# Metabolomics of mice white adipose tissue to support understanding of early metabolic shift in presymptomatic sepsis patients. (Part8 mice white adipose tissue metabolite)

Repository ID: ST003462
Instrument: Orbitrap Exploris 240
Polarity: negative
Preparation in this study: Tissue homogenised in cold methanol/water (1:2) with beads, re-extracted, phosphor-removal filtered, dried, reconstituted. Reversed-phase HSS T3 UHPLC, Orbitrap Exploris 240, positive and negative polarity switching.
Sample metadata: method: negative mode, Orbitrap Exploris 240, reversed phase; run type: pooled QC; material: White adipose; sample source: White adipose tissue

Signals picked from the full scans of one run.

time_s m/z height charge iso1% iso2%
360 868.413 2.4e5 2 91 -
361 172.868 2.4e5 - - -
362 582.192 3.1e5 1 24 -
364 703.833 4.8e5 2 69 -
364 251.104 2.5e5 - - -
367 212.002 4.4e5 - - -
367 229.156 3.4e5 1 8 -
367 128.878 2.5e5 - - -
369 68.996 9.4e5 - - -
371 160.842 5.0e5 - - -
371 235.109 4.3e5 - - -
372 265.119 3.5e5 1 16 -
373 126.881 3.6e5 - - -
374 162.839 5.4e5 - - -
374 170.871 3.3e5 - - -
374 183.848 2.4e5 - - -
375 293.114 3.3e5 - - -
376 125.873 7.2e5 - - -
378 311.943 9.2e5 1 15 6
378 301.914 7.9e5 - - -
378 291.885 3.7e5 1 13 63
378 303.911 2.9e5 - - -
379 229.156 1.5e6 1 12 -
379 68.996 9.6e5 - - -
379 374.078 4.0e5 1 16 -
379 364.049 2.7e5 1 18 35
385 391.116 1.3e6 1 16 -
385 277.123 8.6e5 1 12 4
385 313.100 4.3e5 1 14 36
385 340.118 3.9e5 - - -
385 366.011 3.3e5 - - -
387 68.996 1.0e6 - - -
387 293.151 4.8e5 - - -
388 102.949 3.3e5 - - -
389 136.910 3.7e5 - - -
390 261.128 2.6e5 - - -
392 230.997 1.4e6 1 8 -
392 68.996 1.2e6 - - -
392 263.140 1.2e6 1 15 -
392 408.063 3.2e5 1 15 -
396 243.171 6.9e5 1 12 -
396 187.007 2.7e5 - - -
401 243.171 4.8e5 1 15 -
401 100.934 3.5e5 - - -
404 68.996 1.2e6 - - -
406 277.156 5.4e5 - - -
406 100.934 4.9e5 - - -
406 129.936 3.1e5 1 4 -
408 328.224 2.4e5 - - -
410 277.156 8.6e5 1 15 -
410 186.114 5.6e5 1 10 -
410 422.078 2.2e5 1 18 -
412 68.996 1.3e6 - - -
412 301.914 2.4e5 - - -
414 357.128 2.4e5 - - -
414 289.141 2.2e5 - - -
415 102.949 3.1e5 - - -
416 348.193 5.8e5 1 18 -
420 171.066 4.5e5 - - -
420 342.240 3.2e5 1 17 -
421 173.082 5.3e5 1 10 -
422 244.985 2.8e5 - - -
422 68.996 1.3e6 - - -
426 100.934 8.2e5 - - -
426 227.093 2.7e5 - - -
426 261.134 2.3e5 - - -
428 68.996 1.3e6 - - -
431 239.093 3.2e5 1 12 -
432 100.934 7.8e5 - - -
434 298.943 7.9e6 1 4 4
434 138.020 1.0e6 1 6 -
434 211.098 3.1e5 1 11 -
436 611.414 2.7e5 - - -
436 309.963 1.0e6 1 12 6
436 299.935 4.7e5 - - -
437 187.098 4.5e6 1 10 -
437 223.028 2.8e6 - - -
437 241.039 1.0e6 - - -
437 224.027 3.3e5 - - -
437 225.025 2.6e5 - - -
438 339.956 7.9e5 1 18 10
438 329.927 2.4e5 1 22 51
440 171.103 8.7e5 1 9 -
442 214.145 2.5e5 - - -
442 299.027 4.6e5 - - -
443 412.207 1.3e6 1 19 -
443 344.219 9.6e5 1 17 -
443 361.209 9.5e5 1 16 -
443 298.214 5.9e5 1 16 -
443 334.190 5.4e5 1 16 29
443 253.192 3.5e5 1 18 -
444 236.096 2.9e5 - - -
444 223.028 2.1e6 - - -
444 385.961 9.5e5 1 24 13
444 241.039 5.3e5 - - -
444 224.027 3.1e5 - - -
444 375.933 2.8e5 1 20 42
444 287.198 2.3e5 - - -
446 309.102 3.8e5 - - -
450 68.996 1.3e6 - - -
450 201.113 4.2e5 1 13 -
452 100.934 1.2e6 - - -
454 228.160 2.7e5 - - -
456 250.976 2.9e5 - - -
458 68.996 1.4e6 - - -
458 309.101 3.5e5 1 11 -
460 299.198 2.8e5 - - -
461 215.129 3.9e5 - - -
462 100.934 1.5e6 - - -
464 242.176 1.9e6 1 15 -
464 387.099 2.4e5 - - -
464 413.975 2.6e6 1 28 15
464 297.047 1.3e6 - - -
464 403.945 6.6e5 1 27 50
464 298.047 2.8e5 - - -
464 426.952 2.2e5 - - -
467 68.996 1.5e6 - - -
467 459.980 4.6e5 1 26 14
468 394.889 4.5e5 - - -
469 383.982 1.2e7 1 24 11
469 373.953 5.0e6 1 22 41
469 396.960 1.3e6 1 19 11
469 381.987 7.3e5 1 19 -
469 532.038 6.8e5 - - -
469 451.970 5.2e5 1 23 -
469 355.029 3.5e5 - - -
469 363.925 3.4e5 - - -
469 365.922 2.7e5 - - -
469 427.989 2.7e5 - - -
469 370.003 2.6e5 - - -
470 371.958 3.4e5 - - -
470 400.972 2.3e5 - - -
471 100.934 1.5e6 - - -
474 68.996 1.3e6 - - -
475 488.238 3.3e5 1 26 -
478 293.176 6.7e5 1 18 -
478 428.070 2.2e5 - - -
479 68.996 1.3e6 - - -
479 258.916 3.9e5 - - -
481 207.139 9.1e5 1 14 -
481 540.822 2.2e5 - - -
481 239.129 2.9e5 - - -
482 473.996 3.2e5 1 30 -
482 331.249 2.7e5 - - -
483 429.988 5.4e5 1 23 -
483 419.959 4.0e5 1 23 46
485 177.957 9.5e5 - - -
485 352.854 2.7e5 - - -
487 390.044 3.5e5 - - -
487 380.015 2.9e5 - - -
487 102.949 3.8e5 - - -
487 346.054 2.8e5 1 19 -
487 336.025 2.2e5 - - -
491 100.934 1.7e6 - - -
491 125.873 1.2e6 - - -
491 144.923 5.7e5 - - -
491 173.926 4.2e5 - - -
491 289.934 2.7e5 - - -
491 142.914 2.2e5 - - -
492 338.859 2.7e5 - - -
492 68.996 1.2e6 - - -
492 336.859 8.7e5 - - -
492 203.906 3.0e5 - - -
494 472.834 5.2e5 1 15 -
494 194.082 3.3e5 - - -
495 307.856 2.6e5 - - -
496 618.764 2.3e5 - - -
496 458.001 5.0e6 1 31 15
496 447.972 1.7e6 1 30 47
496 470.979 4.2e5 1 29 21
496 456.006 3.5e5 1 25 -
496 525.989 2.1e5 - - -
498 102.949 3.7e5 - - -
498 320.886 2.8e5 - - -
500 100.934 9.0e5 - - -
500 180.900 4.7e5 - - -
501 180.973 4.1e5 - - -
502 192.993 3.9e5 - - -
504 211.918 1.3e6 - - -
504 123.902 2.3e5 - - -
505 343.260 3.1e5 - - -
506 100.934 1.0e6 - - -
507 235.926 2.8e6 1 5 -
507 145.931 2.8e6 - - -
507 221.947 1.9e6 - - -
507 234.924 4.9e5 - - -
507 213.915 4.4e5 - - -
508 68.996 1.2e6 - - -
509 239.067 3.7e5 - - -
510 224.896 4.8e5 - - -
510 203.886 2.4e5 - - -
511 100.934 1.7e6 - - -
511 127.870 8.7e5 - - -
511 148.879 4.2e5 - - -
511 207.837 2.9e5 - - -
511 205.840 2.7e5 - - -
511 265.148 3.6e6 1 12 4
512 326.830 3.1e5 - - -
512 193.877 2.4e5 - - -
514 227.894 7.4e5 - - -
515 297.153 2.1e6 1 19 4
515 248.904 3.3e5 - - -
515 135.902 2.4e6 - - -
515 225.897 2.2e6 - - -
515 100.934 1.5e6 - - -
515 125.873 1.4e6 - - -
515 215.869 1.3e6 - - -
515 217.866 9.0e5 - - -
515 167.928 6.9e5 - - -
515 201.889 4.3e5 - - -
515 101.941 2.6e5 - - -
516 137.899 7.8e5 - - -
516 169.925 2.5e5 - - -
516 279.906 2.3e5 - - -
517 68.996 1.2e6 - - -
519 238.875 3.3e5 - - -
521 68.996 1.1e6 - - -
521 313.239 2.5e5 - - -
522 326.903 4.0e5 - - -
523 206.973 1.1e6 - - -
523 158.908 2.2e5 - - -
527 556.228 1.9e6 - - -
527 547.205 3.8e5 - - -
528 202.079 2.0e6 1 10 -
528 579.218 3.8e5 1 26 -
528 203.087 2.1e5 - - -
529 411.305 5.1e7 1 27 4
529 457.311 4.5e7 1 28 5
529 823.618 1.4e7 1 54 17
529 112.986 5.6e6 1 2 -
529 525.299 5.0e6 1 23 7
529 447.282 4.8e6 1 25 31
529 474.301 4.7e6 1 23 4
529 845.600 3.4e6 1 59 13
529 479.293 3.0e6 1 29 6
529 511.230 1.5e6 1 33 8
529 470.288 1.0e6 1 29 -
529 876.530 1.0e6 1 78 29
529 859.595 1.0e6 1 52 39
529 923.544 9.2e5 1 53 30
529 552.234 8.4e5 1 41 18
529 625.224 6.9e5 1 29 23
529 547.281 6.6e5 1 28 -
529 912.507 6.5e5 1 92 74
529 536.171 6.2e5 - - -
529 130.944 5.5e5 - - -
529 456.305 5.2e5 - - -
529 657.161 4.6e5 1 34 28
529 543.258 4.5e5 1 32 -
529 410.299 4.5e5 - - -
529 421.227 3.9e5 1 25 -
529 537.176 3.9e5 - - -
529 523.289 3.9e5 1 45 -
529 541.264 3.3e5 - - -
529 737.497 3.1e5 1 54 -
529 539.174 3.0e5 - - -
529 91.626 2.7e5 - - -
529 913.585 2.6e5 1 60 -
529 496.284 2.6e5 - - -
529 110.976 2.4e5 - - -
529 709.466 2.3e5 - - -
529 598.240 2.3e5 - - -
529 265.148 2.2e5 - - -
529 311.169 1.8e6 1 19 -
529 723.482 1.3e6 1 46 -
529 557.234 1.1e6 1 27 37
529 540.234 6.3e5 1 43 -
530 68.996 2.6e6 - - -
530 538.166 3.8e5 - - -
530 693.211 3.1e5 - - -
530 721.487 2.6e5 - - -
531 100.934 1.8e6 - - -
531 546.199 1.0e6 - - -
531 299.919 6.7e5 1 18 -
531 548.195 3.1e5 - - -
532 309.174 3.6e6 1 16 2
536 532.020 3.1e6 1 40 22
536 521.991 1.3e6 1 37 53
536 544.998 2.8e5 1 35 26
538 311.169 4.5e6 1 18 4
538 379.156 2.7e5 1 19 -
541 529.803 1.3e6 - - -
541 352.853 5.0e5 - - -
541 515.823 4.4e5 - - -
544 408.101 2.6e5 - - -
544 353.200 2.2e6 1 18 3
545 436.132 9.0e5 1 20 34
545 446.161 8.0e5 1 19 -
545 472.109 5.2e5 1 19 63
545 393.250 3.9e5 1 20 -
545 495.115 2.5e5 1 22 44
545 459.139 2.3e5 1 29 -
548 443.332 3.3e5 1 28 -
551 100.934 1.4e6 - - -
552 421.227 3.9e6 1 20 3
552 397.227 9.8e5 1 22 -
552 529.803 2.3e5 - - -
556 68.996 1.4e6 - - -
556 398.072 6.2e5 1 17 54
556 408.101 3.6e5 1 20 31
557 441.253 6.9e5 1 20 -
561 485.279 5.0e5 1 23 -
565 293.179 1.7e6 1 16 4
565 529.306 3.3e5 1 19 -
567 100.934 1.9e6 - - -
567 125.873 1.5e6 - - -
567 325.184 4.7e6 1 20 4
567 393.172 2.9e5 1 24 -
567 123.902 2.4e5 - - -
571 68.996 1.3e6 - - -
586 68.996 1.2e6 - - -
587 100.934 9.8e5 - - -
596 100.934 1.6e6 - - -
598 337.206 8.0e5 1 14 -
599 596.010 2.7e5 1 54 61
599 606.039 5.8e5 1 43 34
602 339.200 1.9e6 1 23 4
603 68.996 1.4e6 - - -
603 328.098 2.3e5 - - -
607 100.934 1.9e6 - - -
616 381.232 4.8e5 1 25 -
619 100.934 1.0e6 - - -
628 425.258 3.1e5 1 19 -
630 100.934 1.8e6 - - -
634 68.996 1.1e6 - - -
636 100.934 1.7e6 - - -
638 123.902 2.3e5 - - -
638 145.931 5.2e6 - - -
638 135.902 3.1e6 - - -
638 100.934 1.8e6 - - -
638 529.803 1.8e6 - - -
638 352.853 1.1e6 - - -
638 515.823 5.4e5 - - -
638 338.874 3.1e5 - - -
638 498.786 2.3e5 - - -
644 100.934 9.8e5 - - -
647 68.996 1.2e6 - - -
652 100.934 9.8e5 - - -
657 68.996 1.2e6 - - -
659 100.934 1.0e6 - - -
665 68.996 1.1e6 - - -
666 100.934 1.6e6 - - -
667 125.873 1.5e6 - - -
672 68.996 1.2e6 - - -
676 135.902 2.8e6 - - -
676 100.934 1.8e6 - - -
678 123.902 2.4e5 - - -
684 68.996 1.2e6 - - -
684 100.934 9.3e5 - - -
688 100.934 9.5e5 - - -
698 68.996 1.1e6 - - -
703 125.873 1.4e6 - - -
707 100.934 1.8e6 - - -
711 125.873 1.5e6 - - -
714 68.996 1.2e6 - - -
731 100.934 1.8e6 - - -
732 68.996 1.1e6 - - -
736 68.996 1.1e6 - - -
746 100.934 1.6e6 - - -
750 68.996 1.1e6 - - -
755 68.996 1.1e6 - - -
756 100.934 1.8e6 - - -
773 68.996 1.1e6 - - -
775 100.934 1.0e6 - - -
780 68.996 1.1e6 - - -
784 102.949 4.1e5 - - -
786 100.934 2.0e6 - - -
786 125.873 1.5e6 - - -
786 68.996 1.1e6 - - -
788 68.996 1.1e6 - - -
796 100.934 1.9e6 - - -
802 68.996 1.1e6 - - -
806 100.934 1.9e6 - - -
814 68.996 1.1e6 - - -
821 100.934 1.7e6 - - -
825 68.996 1.0e6 - - -
827 135.902 3.5e6 - - -
827 100.934 2.0e6 - - -
828 68.996 1.1e6 - - -
850 68.996 1.1e6 - - -
858 68.996 1.1e6 - - -
865 68.996 1.5e6 - - -
867 100.934 2.7e6 - - -
867 412.192 8.1e5 1 31 -
867 474.193 3.1e5 1 31 -
867 464.164 2.2e5 1 25 32
867 425.170 2.2e5 1 25 -
871 68.996 1.3e6 - - -
889 68.996 1.1e6 - - -
897 68.996 1.1e6 - - -
